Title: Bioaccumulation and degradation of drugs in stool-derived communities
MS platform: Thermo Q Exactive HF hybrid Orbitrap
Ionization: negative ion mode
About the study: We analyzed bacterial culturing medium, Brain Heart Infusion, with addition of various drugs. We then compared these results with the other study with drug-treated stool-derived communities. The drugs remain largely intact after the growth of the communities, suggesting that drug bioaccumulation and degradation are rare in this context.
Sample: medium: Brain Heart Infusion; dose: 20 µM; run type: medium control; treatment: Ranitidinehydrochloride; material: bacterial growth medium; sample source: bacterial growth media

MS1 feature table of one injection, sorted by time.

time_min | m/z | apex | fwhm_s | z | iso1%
2.61 | 343.199 | 3.2e5 | 3 | - | -
2.61 | 452.252 | 3.1e5 | 1 | - | -
2.61 | 241.081 | 2.9e5 | 2 | - | -
2.61 | 445.231 | 2.9e5 | 3 | - | -
2.61 | 204.051 | 2.6e5 | 9 | - | -
2.61 | 427.220 | 2.3e5 | 2 | - | -
2.61 | 487.241 | 1.8e5 | 4 | - | -
2.61 | 576.235 | 7.0e5 | 2 | - | -
2.61 | 190.280 | 4.6e5 | 3 | - | -
2.61 | 191.763 | 4.3e5 | 3 | - | -
2.61 | 129.102 | 3.7e5 | 3 | - | -
2.61 | 286.104 | 3.7e5 | 2 | - | -
2.61 | 333.973 | 2.1e5 | 2 | - | -
2.61 | 473.153 | 2.0e5 | 2 | - | -
2.61 | 60.765 | 1.6e5 | 2 | - | -
2.62 | 475.205 | 7.3e5 | 2 | - | -
2.62 | 351.105 | 5.2e5 | 2 | - | -
2.62 | 261.073 | 4.2e5 | 2 | - | -
2.62 | 104.034 | 3.6e5 | 5 | - | -
2.62 | 407.167 | 3.4e5 | 4 | - | -
2.62 | 159.040 | 3.1e5 | 2 | - | -
2.62 | 283.055 | 3.0e5 | 2 | - | -
2.62 | 327.168 | 2.0e5 | 3 | - | -
2.62 | 359.055 | 1.9e5 | 2 | - | -
2.62 | 141.066 | 1.9e5 | 2 | - | -
2.63 | 431.142 | 8.3e5 | 2 | - | -
2.63 | 185.056 | 5.9e5 | 2 | - | -
2.63 | 329.060 | 4.0e5 | 2 | - | -
2.63 | 349.162 | 3.9e5 | 9 | - | -
2.63 | 433.194 | 3.6e5 | 2 | - | -
2.63 | 314.993 | 3.5e5 | 2 | - | -
2.63 | 64.783 | 2.4e5 | 2 | - | -
2.63 | 64.782 | 2.2e5 | 3 | - | -
2.63 | 376.136 | 1.9e5 | 2 | - | -
2.63 | 275.071 | 7.5e5 | 2 | - | -
2.63 | 854.428 | 4.0e5 | 3 | 1 | 52
2.63 | 576.271 | 3.0e5 | 2 | - | -
2.63 | 406.183 | 2.7e5 | 4 | - | -
2.63 | 301.131 | 2.0e5 | 2 | - | -
2.63 | 129.936 | 1.4e5 | 3 | - | -
2.64 | 331.113 | 5.6e5 | 3 | - | -
2.64 | 435.246 | 4.2e5 | 2 | - | -
2.64 | 439.194 | 3.6e5 | 3 | - | -
2.64 | 277.123 | 3.0e5 | 3 | - | -
2.64 | 310.097 | 2.9e5 | 5 | - | -
2.64 | 365.157 | 1.9e5 | 3 | - | -
2.64 | 289.160 | 1.7e5 | 2 | - | -
2.65 | 315.093 | 8.6e5 | 2 | - | -
2.65 | 395.131 | 7.1e5 | 3 | - | -
2.65 | 355.199 | 5.9e5 | 3 | - | -
2.65 | 242.126 | 4.2e5 | 2 | - | -
2.65 | 353.049 | 3.7e5 | 2 | - | -
2.65 | 187.072 | 2.7e5 | 3 | - | -
2.65 | 124.040 | 1.7e5 | 11 | - | -
2.66 | 281.114 | 9.3e5 | 3 | - | -
2.66 | 436.158 | 8.5e5 | 2 | - | -
2.66 | 163.024 | 3.6e5 | 2 | - | -
2.66 | 171.040 | 3.5e5 | 2 | - | -
2.66 | 215.114 | 2.8e5 | 2 | - | -
2.66 | 401.204 | 2.7e5 | 7 | - | -
2.66 | 468.220 | 1.9e5 | 3 | - | -
2.66 | 229.046 | 1.4e6 | 2 | - | -
2.66 | 156.066 | 1.2e6 | 2 | - | -
2.66 | 438.210 | 1.1e6 | 2 | - | -
2.66 | 209.066 | 9.9e5 | 4 | - | -
2.66 | 387.060 | 9.2e5 | 3 | - | -
2.66 | 329.183 | 8.7e5 | 3 | - | -
2.66 | 131.034 | 7.6e5 | 2 | - | -
2.66 | 130.061 | 7.6e5 | 3 | - | -
2.66 | 383.167 | 6.5e5 | 2 | - | -
2.66 | 332.183 | 6.0e5 | 2 | - | -
2.66 | 144.029 | 5.1e5 | 3 | - | -
2.66 | 314.100 | 4.2e5 | 2 | - | -
2.66 | 454.205 | 4.0e5 | 2 | - | -
2.66 | 71.013 | 3.7e5 | 3 | - | -
2.66 | 178.384 | 3.7e5 | 2 | - | -
2.66 | 179.731 | 3.3e5 | 2 | - | -
2.66 | 88.987 | 3.2e5 | 3 | - | -
2.66 | 526.252 | 2.9e5 | 2 | - | -
2.66 | 89.781 | 2.8e5 | 2 | - | -
2.66 | 473.226 | 2.4e5 | 3 | - | -
2.66 | 276.073 | 2.0e5 | 5 | - | -
2.66 | 398.205 | 1.8e5 | 5 | - | -
2.66 | 225.007 | 1.8e5 | 4 | - | -
2.67 | 279.099 | 1.5e6 | 3 | - | -
2.67 | 278.125 | 1.5e6 | 3 | - | -
2.67 | 316.115 | 1.2e6 | 2 | - | -
2.67 | 424.194 | 1.2e6 | 2 | - | -
2.67 | 348.124 | 1.2e6 | 2 | - | -
2.67 | 410.131 | 1.1e6 | 2 | - | -
2.67 | 522.231 | 1.1e6 | 2 | - | -
2.67 | 262.087 | 1.0e6 | 2 | - | -
2.67 | 626.298 | 9.8e5 | 2 | 1 | 41
2.67 | 196.072 | 9.6e5 | 2 | - | -
2.67 | 330.077 | 9.5e5 | 3 | - | -
2.67 | 130.050 | 9.5e5 | 2 | - | -
2.67 | 187.941 | 8.9e5 | 5 | - | -
2.67 | 155.046 | 8.7e5 | 2 | - | -
2.67 | 265.094 | 7.5e5 | 3 | - | -
2.67 | 458.188 | 7.1e5 | 3 | - | -
2.67 | 284.045 | 7.0e5 | 2 | - | -
2.67 | 424.032 | 6.8e5 | 3 | - | -
2.67 | 371.266 | 6.6e5 | 3 | - | -
2.67 | 131.045 | 5.7e5 | 2 | - | -
2.67 | 399.189 | 5.5e5 | 2 | - | -
2.67 | 440.081 | 4.8e5 | 2 | - | -
2.67 | 498.231 | 4.5e5 | 2 | - | -
2.67 | 357.251 | 4.3e5 | 3 | - | -
2.67 | 529.264 | 3.9e5 | 3 | - | -
2.67 | 275.089 | 3.8e5 | 5 | - | -
2.67 | 367.105 | 3.8e5 | 2 | - | -
2.67 | 245.042 | 3.7e5 | 3 | - | -
2.67 | 417.199 | 3.7e5 | 7 | - | -
2.67 | 200.056 | 3.6e5 | 3 | - | -
2.67 | 243.018 | 3.5e5 | 2 | - | -
2.67 | 333.016 | 3.3e5 | 2 | - | -
2.67 | 431.215 | 3.3e5 | 4 | - | -
2.67 | 393.152 | 3.2e5 | 3 | - | -
2.67 | 445.231 | 3.1e5 | 3 | - | -
2.67 | 443.215 | 3.1e5 | 3 | - | -
2.67 | 261.088 | 2.6e5 | 2 | - | -
2.67 | 573.268 | 2.5e5 | 4 | - | -
2.67 | 351.087 | 2.4e5 | 4 | - | -
2.67 | 117.928 | 2.4e5 | 5 | - | -
2.67 | 490.167 | 2.4e5 | 3 | - | -
2.67 | 308.125 | 2.3e5 | 5 | - | -
2.67 | 272.089 | 2.1e5 | 3 | - | -
2.67 | 85.542 | 1.6e5 | 2 | - | -
2.67 | 306.113 | 1.5e5 | 3 | - | -
2.68 | 525.232 | 1.5e6 | 2 | - | -
2.68 | 504.148 | 1.5e6 | 2 | 1 | 14
2.68 | 560.240 | 8.8e5 | 2 | - | -
2.68 | 191.055 | 8.1e5 | 3 | - | -
2.68 | 284.137 | 7.8e5 | 2 | - | -
2.68 | 470.152 | 7.5e5 | 2 | - | -
2.68 | 422.142 | 6.4e5 | 2 | - | -
2.68 | 446.142 | 5.0e5 | 2 | - | -
2.68 | 375.189 | 4.5e5 | 4 | - | -
2.68 | 338.136 | 4.4e5 | 2 | - | -
2.68 | 486.257 | 4.4e5 | 3 | - | -
2.68 | 484.215 | 4.3e5 | 2 | - | -
2.68 | 283.152 | 3.6e5 | 2 | - | -
2.68 | 234.062 | 3.3e5 | 3 | - | -
2.68 | 144.066 | 3.0e5 | 4 | - | -
2.68 | 490.252 | 2.9e5 | 3 | - | -
2.68 | 245.078 | 2.5e5 | 8 | - | -
2.68 | 507.231 | 1.9e5 | 2 | - | -
2.68 | 364.150 | 1.9e5 | 3 | - | -
2.68 | 456.246 | 1.7e5 | 3 | - | -
2.68 | 117.074 | 1.7e5 | 8 | - | -
2.68 | 61.032 | 1.6e5 | 3 | - | -
2.68 | 92.006 | 1.4e5 | 11 | - | -
2.68 | 263.071 | 1.2e6 | 2 | - | -
2.68 | 544.262 | 9.4e5 | 2 | - | -
2.68 | 358.125 | 5.2e5 | 5 | - | -
2.68 | 633.290 | 3.6e5 | 2 | - | -
2.68 | 357.142 | 2.6e5 | 2 | - | -
2.68 | 101.933 | 2.4e5 | 5 | - | -
2.68 | 272.078 | 2.2e5 | 3 | - | -
2.68 | 470.226 | 1.6e5 | 8 | - | -
2.69 | 315.168 | 1.3e6 | 5 | - | -
2.69 | 191.034 | 7.9e5 | 7 | - | -
2.69 | 495.257 | 4.0e5 | 2 | - | -
2.69 | 292.140 | 3.8e5 | 4 | - | -
2.69 | 202.997 | 3.5e5 | 4 | - | -
2.69 | 289.141 | 3.4e5 | 4 | - | -
2.69 | 180.066 | 1.8e5 | 4 | - | -
2.69 | 463.205 | 1.8e5 | 3 | - | -
2.70 | 421.183 | 1.4e6 | 3 | 1 | 21
2.70 | 435.189 | 1.3e6 | 3 | 1 | 26
2.70 | 526.216 | 1.1e6 | 3 | 1 | 29
2.70 | 201.099 | 3.2e5 | 2 | - | -
2.70 | 458.226 | 2.7e5 | 3 | - | -
2.70 | 457.231 | 2.3e5 | 2 | - | -
2.70 | 206.049 | 2.2e5 | 2 | - | -
2.70 | 574.274 | 2.2e5 | 5 | - | -
2.70 | 402.199 | 1.8e5 | 7 | - | -
2.70 | 112.963 | 1.5e5 | 8 | - | -
2.70 | 226.039 | 1.3e6 | 4 | - | -
2.70 | 267.099 | 1.0e6 | 4 | - | -
2.70 | 72.008 | 9.8e5 | 2 | - | -
2.70 | 753.380 | 8.4e5 | 2 | 1 | 63
2.70 | 298.114 | 8.4e5 | 2 | - | -
2.70 | 259.091 | 6.4e5 | 2 | - | -
2.70 | 379.173 | 6.4e5 | 5 | - | -
2.70 | 186.038 | 6.2e5 | 2 | - | -
2.70 | 331.162 | 6.0e5 | 6 | - | -
2.70 | 317.136 | 3.9e5 | 3 | - | -
2.70 | 210.992 | 3.7e5 | 2 | - | -
2.70 | 119.047 | 3.1e5 | 2 | - | -
2.70 | 61.278 | 2.9e5 | 5 | - | -
2.70 | 258.979 | 2.9e5 | 2 | - | -
2.70 | 61.279 | 2.8e5 | 2 | - | -
2.70 | 396.054 | 2.7e5 | 2 | - | -
2.70 | 206.067 | 2.7e5 | 2 | - | -
2.70 | 361.182 | 2.4e5 | 3 | - | -
2.70 | 389.204 | 2.4e5 | 2 | - | -
2.70 | 246.111 | 2.3e5 | 5 | - | -
2.70 | 216.051 | 2.2e5 | 3 | - | -
2.70 | 264.073 | 1.6e5 | 6 | - | -
